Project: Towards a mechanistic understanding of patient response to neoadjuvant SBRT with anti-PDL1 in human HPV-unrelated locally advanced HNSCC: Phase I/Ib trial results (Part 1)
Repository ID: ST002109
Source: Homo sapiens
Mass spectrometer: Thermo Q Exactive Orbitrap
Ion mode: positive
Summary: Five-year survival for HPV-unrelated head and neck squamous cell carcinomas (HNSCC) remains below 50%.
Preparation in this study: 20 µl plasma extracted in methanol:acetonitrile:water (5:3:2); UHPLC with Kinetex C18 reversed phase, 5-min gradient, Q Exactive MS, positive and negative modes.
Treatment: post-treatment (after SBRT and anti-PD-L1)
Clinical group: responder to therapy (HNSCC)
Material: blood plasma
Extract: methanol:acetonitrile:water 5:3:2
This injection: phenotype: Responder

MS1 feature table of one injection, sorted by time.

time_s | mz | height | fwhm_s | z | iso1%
227 | 150.128 | 8.7e4 | 1 | - | -
227 | 156.042 | 8.4e4 | 1 | - | -
227 | 100.113 | 7.1e4 | 1 | - | -
227 | 115.059 | 6.6e4 | 1 | - | -
227 | 108.081 | 6.6e4 | 1 | - | -
227 | 217.105 | 6.3e4 | 1 | - | -
227 | 804.551 | 6.3e4 | 2 | - | -
227 | 518.322 | 5.0e4 | 1 | - | -
227 | 742.535 | 3.6e4 | 2 | - | -
227 | 153.139 | 3.5e4 | 1 | - | -
227 | 798.538 | 3.4e4 | 2 | - | -
227 | 194.118 | 3.2e4 | 1 | - | -
228 | 181.988 | 3.2e5 | 7 | - | -
228 | 124.544 | 1.6e5 | 4 | - | -
228 | 548.911 | 1.5e5 | 1 | - | -
228 | 227.154 | 1.4e5 | 1 | - | -
228 | 188.978 | 1.0e5 | 8 | - | -
228 | 95.546 | 6.4e4 | 1 | - | -
228 | 94.547 | 3.0e5 | 3 | - | -
228 | 89.009 | 2.9e5 | 6 | - | -
228 | 104.031 | 2.9e5 | 3 | - | -
228 | 185.983 | 2.8e5 | 6 | - | -
228 | 140.996 | 2.6e5 | 7 | - | -
228 | 90.009 | 2.6e5 | 3 | - | -
228 | 132.032 | 2.5e5 | 4 | - | -
228 | 112.518 | 2.5e5 | 6 | - | -
228 | 99.513 | 2.4e5 | 8 | - | -
228 | 182.022 | 2.1e5 | 6 | - | -
228 | 134.530 | 1.8e5 | 4 | - | -
228 | 102.533 | 1.8e5 | 4 | - | -
228 | 354.932 | 1.6e5 | 4 | - | -
228 | 143.959 | 1.4e5 | 6 | - | -
228 | 117.028 | 1.3e5 | 2 | - | -
228 | 91.009 | 1.3e5 | 6 | - | -
228 | 123.046 | 1.2e5 | 1 | - | -
228 | 118.028 | 1.1e5 | 6 | - | -
228 | 92.504 | 1.0e5 | 6 | - | -
228 | 202.509 | 9.6e4 | 7 | - | -
228 | 207.501 | 9.1e4 | 1 | - | -
228 | 758.568 | 3.5e5 | 4 | 1 | 45
